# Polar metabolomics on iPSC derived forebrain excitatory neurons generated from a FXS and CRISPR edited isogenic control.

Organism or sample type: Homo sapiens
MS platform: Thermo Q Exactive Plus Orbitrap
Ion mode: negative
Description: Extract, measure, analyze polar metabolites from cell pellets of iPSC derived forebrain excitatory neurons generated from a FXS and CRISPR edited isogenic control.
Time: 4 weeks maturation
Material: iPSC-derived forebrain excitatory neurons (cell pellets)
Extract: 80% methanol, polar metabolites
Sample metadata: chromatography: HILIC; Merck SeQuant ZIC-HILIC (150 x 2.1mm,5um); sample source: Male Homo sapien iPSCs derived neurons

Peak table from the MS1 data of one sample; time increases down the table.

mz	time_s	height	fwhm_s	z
128.926	195	1.5e5	10	-
355.045	195	1.4e5	16	-
176.020	195	1.3e5	19	-
72.008	195	5.1e4	27	-
180.041	195	4.0e4	7	-
126.941	196	2.4e5	10	-
155.035	196	2.0e5	72	-
205.073	196	1.3e5	115	-
136.014	196	1.2e5	29	-
217.073	196	1.1e5	62	-
352.041	196	1.0e5	20	-
123.066	196	8.0e4	46	-
126.948	196	7.7e4	14	-
174.041	196	7.4e4	33	-
128.916	196	6.6e4	10	-
216.052	196	6.5e4	10	-
256.121	196	6.1e4	6	-
141.030	196	5.3e4	30	-
152.082	196	4.9e4	9	-
270.100	196	3.9e4	4	-
255.088	196	3.9e4	12	-
228.100	196	3.6e4	4	-
248.115	196	3.6e4	4	-
261.111	196	3.5e4	4	-
305.127	196	3.5e4	6	-
188.093	198	1.9e5	51	-
176.046	198	1.5e5	71	-
197.083	198	1.2e5	68	-
375.031	198	1.1e5	14	1
182.963	198	1.1e5	30	-
355.055	198	1.0e5	13	1
149.035	198	1.0e5	178	-
224.023	198	9.8e4	16	-
215.057	198	7.7e4	33	-
256.084	198	7.2e4	4	-
165.018	198	6.9e4	39	-
259.095	198	6.5e4	7	-
268.095	198	6.4e4	7	-
235.074	198	6.3e4	7	-
239.068	198	6.0e4	9	-
199.081	198	5.6e4	26	-
149.071	198	5.6e4	7	-
113.023	198	5.1e4	16	-
290.116	198	4.4e4	6	-
238.093	198	4.0e4	4	-
283.095	198	3.6e4	4	-
269.140	198	3.5e4	4	-
164.071	199	2.2e5	36	-
85.945	199	1.7e5	13	-
170.081	199	1.2e5	29	-
70.945	199	1.1e5	11	-
256.876	199	9.4e4	6	-
158.081	199	7.2e4	30	-
220.101	199	4.5e4	4	-
241.108	199	4.2e4	4	-
72.942	201	1.1e5	10	-
79.956	201	8.3e4	39	-
157.086	201	7.4e4	62	-
154.086	201	7.4e4	143	-
166.017	201	5.4e4	6	-
126.981	202	1.4e5	13	-
72.992	202	1.1e5	27	-
128.979	202	8.9e4	11	-
84.967	202	4.6e4	9	-
357.062	202	3.9e4	16	-
128.927	203	2.4e5	7	-
84.940	203	8.9e4	6	-
152.985	203	6.7e4	9	-
128.886	203	6.1e4	6	-
126.924	203	5.6e4	11	-
80.010	203	3.9e4	7	-
194.905	205	4.6e4	12	-
84.944	206	6.8e4	6	-
139.006	206	4.7e4	7	-
248.973	206	4.1e4	4	-
111.044	208	7.5e4	29	-
136.998	208	5.0e4	23	-
192.066	208	4.1e4	6	-
76.003	209	2.5e5	85	-
94.003	209	2.3e5	14	-
99.007	209	1.4e5	26	-
121.059	209	8.7e4	77	-
151.039	209	5.8e4	46	-
180.041	209	5.7e4	51	-
112.050	209	5.7e4	55	-
109.051	209	4.8e4	12	-
104.024	211	1.4e5	42	-
107.037	211	1.2e5	6	-
119.043	211	9.8e4	56	-
153.030	211	9.1e4	72	-
94.040	211	9.0e4	45	-
168.041	211	8.2e4	13	-
106.043	211	7.8e4	7	-
106.036	211	7.0e4	16	-
151.070	211	5.8e4	65	-
148.070	211	5.6e4	41	-
76.987	211	5.4e4	9	-
123.038	211	4.6e4	6	-
129.045	211	4.5e4	13	-
162.041	211	4.3e4	13	-
153.066	211	4.2e4	19	-
175.025	211	3.9e4	6	-
99.055	211	3.8e4	7	-
221.068	211	3.7e4	9	-
117.020	212	1.8e5	10	-
162.030	212	1.4e5	202	-
179.057	212	1.1e5	116	-
201.089	212	1.0e5	87	-
131.043	212	9.0e4	26	-
149.054	212	8.1e4	62	-
106.044	212	7.5e4	10	-
181.051	212	7.0e4	52	-
174.041	212	6.8e4	144	-
152.082	212	6.4e4	22	-
214.109	212	6.3e4	30	-
199.081	212	5.9e4	23	-
217.084	212	5.6e4	19	-
188.046	212	5.2e4	15	-
188.082	212	5.2e4	13	-
186.067	212	4.6e4	12	-
139.061	212	4.4e4	6	-
190.081	212	4.1e4	12	-
208.062	212	4.1e4	13	-
306.111	212	3.4e4	4	-
170.072	214	6.0e4	42	-
174.086	214	5.7e4	22	-
84.044	214	4.8e4	6	-
201.041	214	4.7e4	23	-
80.010	214	4.6e4	19	-
141.091	214	4.5e4	12	-
71.012	215	9.7e4	23	-
120.032	215	5.9e4	10	-
198.041	215	3.5e4	6	-
117.055	216	1.3e5	20	-
73.016	216	7.1e4	74	-
141.030	216	6.3e4	81	-
116.034	216	5.3e4	9	-
167.107	216	5.1e4	46	-
78.958	216	4.9e4	22	-
94.037	216	4.5e4	29	-
171.030	216	4.5e4	10	-
99.044	216	4.3e4	7	-
205.092	216	3.4e4	9	-
127.075	218	4.8e4	22	-
199.978	219	4.8e4	10	-
107.037	221	1.4e5	4	-
168.049	221	6.2e4	173	-
124.039	221	4.8e4	51	-
93.044	222	1.1e5	36	-
106.043	222	5.9e4	7	-
137.940	222	5.0e4	35	-
117.020	224	2.1e5	7	-
203.001	224	6.1e4	10	-
186.067	224	5.9e4	23	-
166.017	224	5.0e4	15	-
280.096	224	4.9e4	4	-
110.071	224	4.5e4	9	-
279.100	224	4.4e4	4	-
119.048	224	3.7e4	7	-
221.068	224	3.5e4	7	-
72.008	225	4.8e4	19	-
123.038	225	3.9e4	6	-
158.126	227	3.8e4	7	-
139.006	227	3.7e4	15	-
141.020	228	5.0e4	6	-
144.066	230	6.6e4	52	-
194.905	230	4.4e4	12	-
138.055	231	6.0e4	20	-
211.081	231	3.4e4	10	-
212.057	232	9.6e4	139	-
127.014	232	4.8e4	23	-
119.070	232	4.7e4	9	-
99.055	232	4.7e4	23	-
111.008	232	3.8e4	10	-
136.039	232	3.7e4	7	-
192.088	232	3.6e4	6	-
152.001	234	1.3e5	29	-
116.034	234	5.6e4	48	-
111.044	234	4.5e4	17	-
228.932	235	8.5e4	61	-
79.956	235	4.2e4	33	-
129.045	235	3.8e4	7	-
141.091	235	3.5e4	10	-
241.072	235	3.4e4	4	-
196.062	237	2.3e5	126	-
200.057	237	1.9e5	126	-
170.046	237	1.3e5	116	-
203.057	237	1.2e5	126	-
79.029	237	1.2e5	39	-
115.014	237	1.1e5	72	-
115.003	237	1.1e5	96	-
187.073	237	1.1e5	85	-
197.083	237	1.0e5	137	-
144.019	237	9.5e4	126	-
149.082	237	8.9e4	43	-
195.067	237	8.7e4	61	-
76.987	237	8.4e4	9	-
123.030	237	8.3e4	110	-
96.044	237	8.3e4	20	-
215.068	237	7.5e4	107	-
178.073	237	7.4e4	39	-
217.084	237	6.6e4	14	-
189.089	237	6.5e4	75	-
188.082	237	6.2e4	17	-
119.048	237	6.0e4	10	-
139.061	237	6.0e4	26	-
192.077	237	5.9e4	38	-
201.041	237	5.7e4	75	-
162.041	237	5.5e4	6	-
122.966	237	5.4e4	93	-
216.052	237	5.4e4	9	-
137.054	237	5.3e4	48	-
217.109	237	5.1e4	19	-
107.060	237	5.1e4	25	-
171.030	237	5.1e4	7	-
141.020	237	5.1e4	16	-
176.065	237	5.0e4	7	-
103.029	237	5.0e4	10	-
155.045	237	4.8e4	16	-
164.057	237	4.7e4	10	-
145.059	237	4.6e4	10	-
179.093	237	4.5e4	22	-
208.062	237	4.5e4	16	-
160.087	237	4.4e4	28	-
125.071	237	4.3e4	14	-
224.057	237	4.1e4	28	-
107.031	237	4.1e4	7	-
163.025	237	4.1e4	20	-
204.052	237	4.1e4	12	-
163.050	237	3.8e4	13	-
96.019	237	3.6e4	6	-
221.067	237	3.6e4	7	-
100.003	238	7.4e4	87	-
127.039	238	7.3e4	17	-
121.003	238	5.5e4	49	-
174.030	238	5.2e4	61	-
168.041	238	4.9e4	19	-
80.010	238	4.4e4	10	-
199.081	238	4.2e4	7	-
168.077	238	4.0e4	16	-
112.003	238	4.0e4	12	-
198.041	238	3.8e4	16	-
155.070	240	8.4e4	16	-
136.998	240	5.0e4	16	-
126.055	240	4.6e4	30	-
334.897	240	3.5e4	33	-
215.104	241	7.0e4	61	-
137.071	241	6.3e4	81	-
124.014	241	4.6e4	17	-
127.075	241	4.3e4	17	-
192.041	241	3.8e4	7	-
205.109	241	3.6e4	7	-
136.990	243	9.0e4	19	-
131.060	243	5.4e4	10	-
149.071	243	4.6e4	23	-
182.056	243	4.1e4	9	-
224.104	244	2.0e5	29	-
137.940	244	5.2e4	16	-
398.087	245	2.4e5	4	-
100.984	245	1.0e5	117	-
353.049	245	3.5e4	4	-
206.046	247	7.7e4	94	-
208.062	247	3.6e4	6	-
129.018	248	1.0e5	104	-
113.023	248	5.2e4	67	-
162.959	250	1.3e5	91	-
136.039	250	3.9e4	9	-
139.006	250	3.7e4	16	-
115.039	251	1.6e5	30	-
155.107	251	3.8e4	9	-
158.126	251	3.6e4	6	-
170.081	253	4.0e4	13	-
123.066	254	9.2e4	26	-
106.044	254	7.8e4	12	-
108.044	254	7.7e4	136	-
124.014	254	7.2e4	7	-
106.043	254	6.8e4	7	-
206.068	254	6.4e4	17	-
109.051	254	6.3e4	9	-
148.070	254	5.8e4	16	-
270.111	254	5.7e4	5	-
176.093	254	5.6e4	38	-
164.057	254	5.5e4	25	-
129.045	254	5.0e4	6	-
236.094	254	4.8e4	7	-
221.068	254	4.3e4	7	-
179.093	254	4.2e4	12	-
188.046	254	4.0e4	7	-
94.037	254	3.8e4	12	-
242.116	254	3.8e4	4	-
204.052	254	3.7e4	9	-
192.077	256	6.1e4	20	-
126.030	256	5.9e4	61	-
84.044	256	5.4e4	52	-
139.061	256	5.1e4	33	-
124.059	256	4.9e4	13	-
174.086	256	4.6e4	22	-
103.029	256	4.1e4	7	-
80.010	256	3.8e4	7	-
312.011	259	4.2e4	65	-
164.001	260	8.5e4	17	-
398.087	260	5.8e4	4	-
92.970	260	4.6e4	12	-
127.075	260	3.8e4	9	-
468.129	260	2.3e5	3	1
117.020	261	2.2e5	7	-
182.046	261	1.4e5	146	-
172.051	261	1.1e5	140	-
131.043	261	9.0e4	98	-
190.062	261	9.0e4	124	-
84.019	261	8.2e4	23	-
199.081	261	7.8e4	33	-
164.065	261	7.2e4	22	-
139.014	261	6.9e4	58	-
170.071	261	6.4e4	30	-
186.041	261	6.2e4	32	-
103.998	261	6.1e4	116	-
178.073	261	6.0e4	38	-
271.095	261	5.9e4	12	-
241.121	261	5.8e4	10	-
168.041	261	5.5e4	36	-
250.085	261	5.4e4	25	-
119.048	261	5.3e4	19	-
192.088	261	5.2e4	28	-
92.013	261	5.1e4	14	-
124.014	261	5.1e4	13	-
190.081	261	5.0e4	33	-
226.092	261	4.4e4	10	-
166.017	261	4.2e4	7	-
265.085	261	4.0e4	26	-
820.572	261	4.0e4	7	-
162.041	261	4.0e4	13	-
185.154	261	3.8e4	10	-
80.010	261	3.6e4	10	-
97.003	263	1.1e5	88	-
119.035	263	9.8e4	113	-
103.039	263	9.3e4	25	-
187.081	263	7.3e4	74	-
109.003	263	6.8e4	23	-
78.958	263	4.6e4	10	-
127.014	263	4.3e4	12	-
220.101	264	2.4e5	20	-
155.045	264	7.8e4	38	-
189.033	264	6.9e4	17	-
163.112	264	6.4e4	146	-
194.056	264	5.2e4	6	-
168.077	264	4.9e4	13	-
194.905	264	4.2e4	10	-
325.108	264	4.0e4	22	-
132.011	266	1.2e5	17	-
214.109	266	6.8e4	62	-
106.036	267	6.3e4	7	-
221.104	267	6.2e4	20	-
145.059	267	5.1e4	14	-
256.095	267	4.5e4	14	-
175.098	267	4.3e4	7	-
140.071	269	4.3e4	20	-
220.059	270	1.2e5	20	-
115.058	270	1.2e5	25	-
112.970	270	6.8e4	10	-
120.032	270	3.7e4	10	-
195.067	272	7.1e4	37	-
468.130	272	4.5e4	6	-
218.113	272	3.6e4	7	-
186.067	273	5.6e4	20	-
106.036	273	5.5e4	10	-
256.120	273	4.8e4	27	-
136.039	273	4.0e4	9	-
198.041	273	3.6e4	9	-
459.197	274	6.7e4	14	-
234.063	274	5.7e4	22	-
79.956	274	5.1e4	29	-
155.001	274	4.4e4	10	-
260.052	274	3.9e4	19	-
88.039	276	2.0e5	35	-
262.067	276	7.5e4	18	-
180.041	276	5.9e4	38	-
438.218	276	4.5e4	13	1
190.081	276	4.0e4	6	-
322.077	276	3.5e4	30	-
240.085	277	1.4e5	19	-
220.107	277	6.4e4	26	-
155.107	277	4.4e4	14	-
355.149	277	3.5e4	13	-
437.214	279	2.2e5	14	-
281.099	279	1.2e5	23	-
146.081	279	1.2e5	23	-
303.081	279	1.1e5	21	-
126.030	280	5.2e4	14	-
80.010	280	3.5e4	9	-
123.066	282	5.7e4	12	-
137.054	282	5.4e4	13	-
151.070	282	5.2e4	27	-
188.082	282	4.7e4	14	-
167.045	282	3.8e4	6	-
238.092	282	3.6e4	4	-
192.088	282	3.5e4	10	-
243.081	283	9.9e4	20	-
176.065	283	6.0e4	38	-
116.034	283	5.9e4	17	-
